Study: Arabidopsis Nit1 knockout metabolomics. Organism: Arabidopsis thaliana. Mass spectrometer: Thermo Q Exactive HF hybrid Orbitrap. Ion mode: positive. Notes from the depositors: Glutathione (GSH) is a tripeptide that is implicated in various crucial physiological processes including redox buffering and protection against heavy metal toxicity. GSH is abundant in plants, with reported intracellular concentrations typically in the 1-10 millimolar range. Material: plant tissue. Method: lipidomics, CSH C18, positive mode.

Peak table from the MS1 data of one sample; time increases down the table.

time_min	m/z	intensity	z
7.26	871.1052	1.4e6	3
7.26	903.8585	1.2e6	-
7.26	784.5487	1.1e6	1
7.26	841.9364	8.5e5	-
7.28	878.7126	1.2e6	-
7.28	812.5589	1.0e6	-
7.29	593.2766	8.7e5	-
7.29	872.0248	5.4e5	-
7.30	828.6924	2.1e6	1
7.30	850.5989	1.5e6	1
7.30	978.7529	1.5e6	1
7.30	748.6840	1.1e6	1
7.30	765.6172	1.1e6	1
7.30	909.5282	7.9e5	-
7.30	998.7450	6.3e5	-
7.30	575.5040	5.7e5	-
7.30	704.6170	1.2e6	1
7.30	809.5523	7.5e5	-
7.30	869.5601	4.8e5	-
7.31	868.6452	9.9e5	1
7.32	620.5771	4.6e6	1
7.32	425.8019	2.9e6	2
7.32	882.6444	1.6e6	1
7.32	325.2207	6.5e5	-
7.32	424.7943	5.1e5	-
7.32	816.7240	5.1e5	-
7.33	840.6460	9.1e5	1
7.33	805.6843	7.6e5	1
7.33	436.3426	6.1e5	-
7.33	720.6304	4.8e5	1
7.34	141.0005	3.8e6	-
7.34	302.1448	9.2e5	-
7.34	214.1056	5.7e5	-
7.36	920.7174	9.8e5	1
7.36	787.6011	4.2e6	1
7.36	898.7359	1.3e6	1
7.36	721.5969	1.1e6	1
7.36	901.5481	8.3e5	-
7.36	229.1225	5.4e5	-
7.36	836.6150	4.8e5	1
7.37	163.1330	1.7e6	-
7.37	716.6409	4.9e5	1
7.39	814.6331	3.2e6	1
7.39	810.6786	7.8e5	1
7.39	608.5414	6.6e5	1
7.39	595.6511	5.1e5	-
7.39	902.5524	4.6e5	-
7.40	859.6433	3.8e6	1
7.40	765.6176	1.2e6	1
7.41	710.6669	3.5e6	1
7.41	885.2522	9.1e5	-
7.41	819.6269	6.8e5	1
7.41	996.3113	4.8e5	1
7.41	840.2354	4.7e5	-
7.41	214.0742	5.3e5	-
7.42	894.0286	6.8e5	-
7.42	817.2178	5.8e5	1
7.43	859.2531	2.0e6	1
7.43	208.0567	1.8e6	-
7.43	208.3068	1.4e6	2
7.43	208.5563	1.2e6	2
7.43	208.0629	1.1e6	-
7.43	884.2538	1.0e6	-
7.43	208.3130	8.6e5	2
7.43	208.5625	7.5e5	-
7.43	833.3167	7.5e5	-
7.43	798.7124	5.5e5	1
7.43	903.3195	5.0e5	1
7.43	397.3833	2.7e6	1
7.43	883.2513	1.1e6	-
7.43	642.6045	9.3e5	-
7.43	171.1494	8.2e5	-
7.43	395.3677	5.7e5	-
7.43	149.1327	5.6e5	-
7.44	808.5499	4.7e6	1
7.44	217.8896	3.3e6	2
7.44	217.8964	2.1e6	2
7.44	218.1403	2.0e6	-
7.44	313.2739	1.4e6	-
7.44	218.1471	1.2e6	-
7.44	216.0962	1.0e6	-
7.44	674.6093	8.5e5	1
7.44	304.2093	7.8e5	-
7.44	635.5020	7.0e5	-
7.44	463.4306	5.6e5	-
7.44	902.3193	5.1e5	-
7.44	593.2767	4.8e5	-
7.45	597.5456	1.5e6	-
7.45	341.3057	1.3e6	1
7.45	404.7784	1.0e6	-
7.45	162.1491	9.6e5	-
7.45	909.5291	7.4e5	1
7.45	657.5827	6.8e5	1
7.45	687.5154	6.5e5	-
7.45	259.2423	6.4e5	-
7.45	162.1533	6.3e5	-
7.45	764.6355	5.1e5	-
7.45	532.4404	4.6e5	-
7.46	409.3835	8.0e5	1
7.46	341.3206	7.6e5	1
7.46	217.1953	5.2e5	-
7.46	896.5652	4.8e5	-
7.46	162.4000	4.7e5	-
7.46	191.1796	4.6e5	-
7.46	214.1012	1.2e6	-
7.47	747.6813	1.7e6	1
7.47	1000.7581	6.0e5	1
7.47	643.6075	4.7e5	-
7.48	405.2803	5.1e5	-
7.48	721.5964	3.9e6	1
7.48	716.6411	2.6e6	1
7.48	789.6151	1.1e6	1
7.48	1026.7749	8.3e5	1
7.48	653.5638	4.9e5	-
7.48	900.6698	4.8e5	1
7.48	817.7268	4.4e5	-
7.49	870.6959	1.7e6	1
7.49	575.5044	5.1e5	-
7.50	640.5885	6.2e5	1
7.52	141.0006	3.9e6	1
7.53	620.5773	4.7e6	1
7.53	647.4599	1.8e6	1
7.53	692.6566	1.3e6	1
7.54	646.5932	1.1e6	1
7.54	714.6386	8.1e5	1
7.54	802.6331	7.3e5	1
7.55	680.5989	1.8e6	1
7.57	688.6227	4.2e6	1
7.57	744.5938	8.5e5	1
7.58	856.7264	6.6e5	1
7.61	413.2668	2.3e6	1
7.61	684.6516	2.1e6	1
7.61	780.6304	1.5e6	1
7.61	706.6340	1.5e6	1
7.61	747.6818	1.3e6	1
7.61	805.6841	1.2e6	1
7.61	878.7070	1.1e6	1
7.61	436.3425	8.0e5	1
7.61	425.8021	8.0e5	2
7.61	414.3038	7.9e5	-
7.61	785.5870	7.2e5	1
7.61	682.6143	6.3e5	1
7.61	696.6520	5.8e5	1
7.61	317.1154	5.7e5	-
7.61	765.6915	4.7e5	1
7.61	718.6327	4.7e5	1
7.61	800.7276	4.6e5	1
7.61	226.9516	4.6e5	-
7.62	214.1018	1.4e6	-
7.64	847.6439	3.4e6	1
7.64	854.6623	1.3e6	1
7.64	844.6049	5.5e5	1
7.64	671.5601	4.5e5	1
7.66	842.6885	4.0e6	1
7.66	822.6233	2.6e6	1
7.66	826.5977	9.0e5	1
7.66	425.3784	8.9e5	1
7.66	383.3678	7.7e5	1
7.66	1046.7880	7.1e5	-
7.66	666.6043	6.5e5	1
7.66	635.5771	5.3e5	1
7.66	413.8019	1.3e6	1
7.66	670.6147	8.2e5	1
7.66	716.6414	7.1e5	1
7.66	407.3679	6.1e5	1
7.68	732.6669	3.4e6	1
7.68	854.6904	3.0e6	1
7.68	789.5945	1.5e6	1
7.68	1000.7592	8.1e5	1
7.68	653.5877	7.2e5	-
7.68	872.6177	6.5e5	1
7.68	772.6139	5.9e5	-
7.68	177.1641	5.5e5	-
7.68	549.4889	4.6e5	-
7.69	192.1632	1.5e6	2
7.69	859.6438	1.4e6	1
7.69	192.1688	9.9e5	-
7.69	192.4140	8.9e5	-
7.69	750.6294	6.3e5	-
7.69	795.6767	6.3e5	1
7.69	207.1584	6.1e5	-
7.69	397.3835	6.0e5	-
7.69	899.6060	5.3e5	1
7.69	1047.7927	5.2e5	-
7.69	1130.2955	4.6e5	1
7.69	601.4983	4.5e5	1
7.69	151.0756	3.3e6	1
7.69	236.1679	2.1e6	1
7.69	908.7178	2.1e6	-
7.69	772.2743	1.7e6	-
7.69	773.2758	1.5e6	1
7.69	766.6524	1.3e6	1
7.69	769.4893	6.7e5	1
7.69	192.4195	6.1e5	-
7.69	191.1069	4.8e5	-
7.69	669.5609	4.8e5	-
7.69	550.4178	4.7e5	1
7.70	886.7358	2.0e6	1
7.70	522.5616	6.1e5	1
7.72	909.7205	1.2e6	1
7.72	892.2447	1.2e6	1
7.72	816.7230	5.1e5	-
7.74	613.5717	4.5e6	1
7.74	630.5982	2.3e6	1
7.74	448.8409	7.5e5	2
7.74	882.0284	6.6e5	2
7.74	162.1491	5.7e5	-
7.74	895.0355	5.6e5	2
7.76	653.5643	1.5e6	1
7.77	633.5440	1.6e6	1
7.77	800.7294	1.1e6	1
7.77	628.5889	9.3e5	1
7.77	593.5510	5.4e5	1
7.78	805.6839	7.7e5	1
7.78	646.5930	1.4e6	1
7.78	191.0706	6.6e5	-
7.79	784.5499	4.0e6	1
7.79	1164.8404	5.8e5	1
7.79	821.6276	5.6e5	1
7.79	436.3425	5.2e5	1
7.79	816.6735	4.6e5	1
7.79	392.7784	9.8e5	2
7.79	722.6459	7.2e5	1
7.80	214.0743	6.2e5	-
7.80	789.6172	5.8e5	1
7.82	835.6437	2.2e6	1
7.82	775.6797	2.6e6	1
7.82	830.6885	1.9e6	1
7.82	395.3677	7.3e5	1
7.85	770.7245	1.8e6	1
7.85	735.6874	5.4e5	-
7.85	694.6724	4.5e5	1
7.86	690.6386	2.1e6	1
7.86	782.6459	1.6e6	1
7.86	632.5989	8.8e5	-
7.86	325.2210	5.6e5	-
7.86	753.6979	4.8e5	1
7.88	710.6668	3.3e6	1
7.88	813.6227	1.2e6	1
7.88	854.6651	1.2e6	1
7.88	1002.7748	1.1e6	1
7.88	586.5932	1.0e6	1
7.88	747.6080	8.8e5	1
7.88	575.5044	7.9e5	1
7.88	425.2902	6.0e5	1
7.88	702.6384	4.6e5	1
7.88	765.6186	4.4e5	1
7.88	680.6566	1.7e6	1
7.88	595.4730	1.6e6	1
7.88	597.4888	1.6e6	1
7.88	1032.8415	6.2e5	1
7.88	409.3834	5.9e5	1
7.88	551.5557	5.1e5	1
7.88	1007.7300	4.5e5	1
7.89	214.0804	1.7e6	-
7.91	749.6237	7.5e5	-
7.91	423.2900	4.5e5	-
7.92	784.6618	1.8e6	1
7.92	732.6481	1.1e6	1
7.92	896.6741	6.6e5	1
7.92	247.1669	6.1e5	-
7.93	226.5610	3.0e6	1
7.93	957.2728	2.7e6	1
7.93	226.8110	2.7e6	-
7.93	227.0606	2.5e6	2
7.93	226.5683	1.9e6	-
7.93	226.8183	1.8e6	2
7.93	907.1549	1.7e6	1
7.93	227.0678	1.6e6	2
7.93	227.3105	1.4e6	-
7.93	977.3395	1.1e6	1
7.93	976.3379	1.1e6	-
7.93	789.6181	9.5e5	1
7.94	933.2726	2.4e6	1
7.94	907.3449	2.3e6	1
7.94	907.3666	2.3e6	-
7.94	908.3650	2.2e6	1
7.94	891.2402	1.3e6	1
7.94	285.0101	4.8e5	-
7.94	352.2490	4.6e5	-
7.95	160.0230	6.2e5	-
7.96	131.1626	2.0e6	-
7.96	324.2173	2.8e6	-
7.96	413.2667	2.2e6	1
7.96	650.6249	5.5e5	-
7.98	216.9231	4.8e5	-
7.99	214.1009	1.2e6	-
7.99	226.9517	4.9e5	-
8.01	302.1449	1.5e6	1
8.01	842.6650	1.2e6	1
8.01	922.7334	3.7e6	1
8.01	900.7514	2.7e6	1
8.01	281.1654	9.5e5	-
8.01	209.0811	9.3e5	1
8.01	191.0707	8.0e5	-
8.01	878.5206	8.0e5	2
8.01	636.5728	5.8e5	1
8.02	623.6823	8.2e5	1
8.03	867.6496	4.5e5	1
8.04	862.6933	1.4e6	1
8.04	279.1529	7.6e5	-
8.04	784.6613	1.2e6	1
8.04	705.5183	6.2e5	-
8.06	1022.7888	1.2e6	1
8.06	715.5469	9.0e5	1
8.06	1027.7433	5.2e5	-
8.06	618.6190	5.2e5	-
8.07	670.6365	3.7e6	1
8.07	819.6271	3.0e6	1
8.07	383.3677	2.9e6	1
8.07	663.5335	2.0e6	1
8.07	823.6432	1.4e6	1
8.07	160.6479	1.3e6	-
8.07	883.0368	1.3e6	2
8.07	669.6155	1.1e6	-
8.07	151.8888	9.0e5	-
8.07	160.6522	8.8e5	-
8.07	197.0811	8.2e5	-
8.07	1048.8029	6.5e5	1
8.07	808.5495	5.7e5	1
8.07	151.8927	5.6e5	-
8.07	160.8988	5.5e5	-
8.07	712.6820	5.3e5	1
8.10	830.6896	2.8e6	1
8.10	395.3677	8.7e5	1
8.11	214.1056	6.9e5	-
8.12	150.0269	3.1e6	1
8.12	835.6434	1.8e6	1
8.12	844.7044	7.6e5	1
8.12	765.6174	7.5e5	1
8.12	760.6613	6.6e5	1
8.12	705.5186	5.5e5	1
8.12	279.1455	4.4e5	-
8.13	749.6243	1.2e6	1
8.13	849.6594	5.8e5	1
8.15	708.6304	6.7e5	1
8.16	214.1021	1.3e6	-
8.17	413.2668	1.7e6	1
8.17	951.7273	1.1e6	1
8.17	436.3426	5.2e5	-
8.17	830.6591	5.1e5	1
8.17	216.9231	4.5e5	-
8.19	226.9516	5.5e5	-
8.19	721.6268	7.0e5	-
8.20	710.6456	5.8e5	1
8.22	966.2641	1.0e6	1
8.24	846.2942	1.6e6	1
8.24	209.0811	1.0e6	-
8.24	191.0707	9.0e5	1
8.24	784.5497	8.4e5	1
8.24	597.4887	4.7e6	1
8.24	599.5035	1.2e6	1
8.24	769.4874	4.5e5	-
8.25	595.4720	1.1e6	1
8.27	646.6147	1.2e6	1
8.28	401.2902	2.9e6	1
8.28	694.6360	8.8e5	1
8.28	946.7705	7.6e5	1
8.28	879.6653	6.5e5	-
8.28	208.1721	6.2e5	-
8.28	924.7447	5.7e5	1
8.28	883.0373	5.3e5	2
8.28	769.7268	5.1e5	-
8.28	884.5413	4.9e5	-
8.29	878.6614	7.3e5	-
8.29	425.3782	3.1e6	1
8.29	407.3676	2.1e6	1
8.29	695.6132	1.9e6	1
8.29	663.6083	1.8e6	1
8.29	812.5811	1.2e6	1
8.29	214.1006	1.0e6	-
8.29	413.3207	6.3e5	-
8.29	479.3933	4.8e5	-
8.30	858.7216	3.3e6	-
8.30	553.4411	2.7e6	1
8.30	768.7238	1.0e6	-
8.30	367.2679	7.9e5	-
8.30	583.4425	7.6e5	-
8.30	350.2547	7.5e5	-
8.30	134.3585	6.8e5	-
8.30	882.7343	6.0e5	1
8.30	229.1954	5.7e5	-
8.30	444.3760	5.3e5	-
8.30	884.0401	5.0e5	-
8.30	134.3617	4.6e5	-
8.30	178.1673	4.5e5	-
8.31	268.2188	1.8e6	2
8.31	673.5929	4.5e5	-
8.31	457.3837	6.4e5	-
8.32	582.4393	3.3e6	-
8.32	391.3361	1.2e6	-
8.32	595.4890	5.7e5	-
8.32	367.3365	5.2e5	-
8.33	149.1327	2.5e6	-
8.33	203.1797	2.2e6	-
8.33	859.7237	2.1e6	-
8.33	191.1796	2.1e6	-
8.33	177.1640	2.0e6	-
8.33	205.1954	1.9e6	-
8.33	395.3677	1.7e6	-
